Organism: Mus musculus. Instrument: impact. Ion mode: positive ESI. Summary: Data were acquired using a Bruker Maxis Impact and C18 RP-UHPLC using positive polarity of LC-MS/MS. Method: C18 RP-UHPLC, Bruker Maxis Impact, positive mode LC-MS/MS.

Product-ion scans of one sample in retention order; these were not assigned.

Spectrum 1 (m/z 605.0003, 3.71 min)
main peaks	136.0754, 155.0826, 181.0975, 183.1479, 268.1667, 530.3443
other peaks	127.0872, 175.1210, 211.1466, 240.1739

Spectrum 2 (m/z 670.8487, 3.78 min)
main peaks	136.0738, 173.1268, 201.1219, 217.1309, 270.1176, 300.1899, 337.2216, 502.2717, 634.3255, 635.3277

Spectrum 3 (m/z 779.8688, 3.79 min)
main peaks	120.0791, 136.0744, 157.0949, 185.0914, 235.1427, 253.1158, 263.1364, 350.1684, 351.1734, 497.2682

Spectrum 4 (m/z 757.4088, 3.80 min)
main peaks	120.0794, 129.1009, 166.0849, 173.1273, 201.1219, 226.1156, 237.1225, 354.2099, 425.2436, 730.3995

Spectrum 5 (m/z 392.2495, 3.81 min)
main peaks	120.0785, 233.1613
other peaks	86.0946, 121.0817, 245.1821

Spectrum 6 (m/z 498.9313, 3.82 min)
main peaks	120.0782, 129.0998, 169.0939, 186.1213, 217.1303, 219.1457, 227.0995, 247.1392
other peaks	199.1039, 326.1654

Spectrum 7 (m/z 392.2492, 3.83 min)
main peaks	86.0947, 120.0785
other peaks	121.0811, 233.1610, 245.1830

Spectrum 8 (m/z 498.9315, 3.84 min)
main peaks	120.0786, 129.1001, 186.1212, 217.1298, 219.1464, 227.0993
other peaks	141.1003, 169.0942, 199.1041, 247.1389

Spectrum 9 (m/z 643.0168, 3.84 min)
main peaks	136.0734, 155.0795, 183.1456, 211.1385, 249.1557, 268.1630, 351.1973, 379.1937, 464.7440, 530.3329

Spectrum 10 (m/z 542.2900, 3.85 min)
main peaks	120.0783, 129.0999, 199.1057, 217.1300, 219.1454, 227.0996, 247.1398
other peaks	141.0997, 169.0953, 234.1395

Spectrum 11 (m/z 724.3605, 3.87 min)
main peaks	120.0782, 169.1305, 197.1257, 215.1358, 219.1447, 233.1459, 234.1482, 326.1671, 542.7430, 543.2467

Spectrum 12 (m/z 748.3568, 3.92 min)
main peaks	183.1459, 185.0887, 203.0979, 205.0941, 211.1402, 316.1271, 318.1765, 415.2273, 416.2292, 546.2662

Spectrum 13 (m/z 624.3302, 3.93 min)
main peaks	622.0186
other peaks	477.9820, 539.9963

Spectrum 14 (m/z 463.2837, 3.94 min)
main peaks	86.0942, 120.0779, 191.1141, 219.1084, 245.1813
other peaks	121.0808, 192.1169, 220.1112, 233.1603

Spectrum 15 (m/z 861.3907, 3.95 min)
main peaks	136.0728, 185.0884, 253.1142, 299.1332, 327.1283, 350.1646, 351.1675
other peaks	157.0928, 328.1309, 426.1945

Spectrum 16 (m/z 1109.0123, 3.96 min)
main peaks	183.1459, 211.1396, 212.0986, 415.2268, 416.2293, 950.9413, 951.4429, 951.9468, 1109.0137
other peaks	422.2329

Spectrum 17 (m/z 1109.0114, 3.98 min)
main peaks	183.1445, 211.1397, 212.0992, 415.2253, 416.2274, 950.9447, 951.4387, 951.9473, 1109.0106
other peaks	422.2292

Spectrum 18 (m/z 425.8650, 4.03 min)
main peaks	120.0767, 326.1378, 335.1510, 358.1557, 399.6693
other peaks	121.0796, 204.1288, 219.1431, 400.1709, 413.6663

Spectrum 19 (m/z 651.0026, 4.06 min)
main peaks	120.0771, 217.1279, 219.1425, 227.0961, 245.1219, 247.1363, 326.1641
other peaks	141.0973, 169.0925, 199.1030

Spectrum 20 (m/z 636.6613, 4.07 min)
main peaks	110.0682, 226.1126, 266.1168, 323.1377, 355.1533, 395.6857, 408.2231, 436.2183, 437.2232
other peaks	331.1684

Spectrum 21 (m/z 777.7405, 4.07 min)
main peaks	86.0932, 131.1134, 136.0717, 155.0768, 242.1435, 249.1525, 277.1478, 292.1218, 405.2036, 530.3290

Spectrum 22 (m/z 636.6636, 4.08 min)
main peaks	110.0685, 226.1135, 266.1192, 322.1787, 323.1392, 355.1555, 395.6870, 408.2275, 436.2209, 437.2271

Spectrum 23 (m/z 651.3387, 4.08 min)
main peaks	120.0774, 201.1187, 217.1285, 219.1432, 227.0983, 230.1081, 247.1387, 300.1836, 337.2164, 365.2097

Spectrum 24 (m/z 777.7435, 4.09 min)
main peaks	86.0942, 131.1136, 136.0724, 242.1437, 249.1551, 268.1614, 277.1470, 292.1219, 405.2045, 530.3308

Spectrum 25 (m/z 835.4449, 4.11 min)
main peaks	136.0728, 169.1309, 181.0940, 197.1247, 229.1501, 292.1228, 421.1649, 624.8636, 625.3679, 835.4479

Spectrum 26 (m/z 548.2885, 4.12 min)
main peaks	120.0781, 129.0993, 199.1050, 217.1299, 227.0974, 267.1438, 295.1384
other peaks	186.1190, 326.1671, 461.2646

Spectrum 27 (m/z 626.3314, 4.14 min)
main peaks	120.0779, 217.1296, 218.1443, 219.1456, 227.0982, 245.1247, 247.1399, 326.1657, 365.2129, 623.0210

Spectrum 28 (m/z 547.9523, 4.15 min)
main peaks	120.0780, 129.0993, 217.1283, 227.1009, 267.1450, 295.1375, 467.2455
other peaks	70.0650, 219.1466, 461.2646

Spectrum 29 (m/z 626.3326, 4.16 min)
main peaks	120.0780, 217.1290, 218.1439, 219.1456, 227.0995, 247.1403, 326.1666, 365.2121, 623.0219, 624.0253

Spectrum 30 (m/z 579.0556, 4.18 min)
main peaks	120.0787, 129.0995, 217.1305, 227.1002, 267.1456, 295.1393
other peaks	186.1208, 199.1028, 245.1242, 394.2082
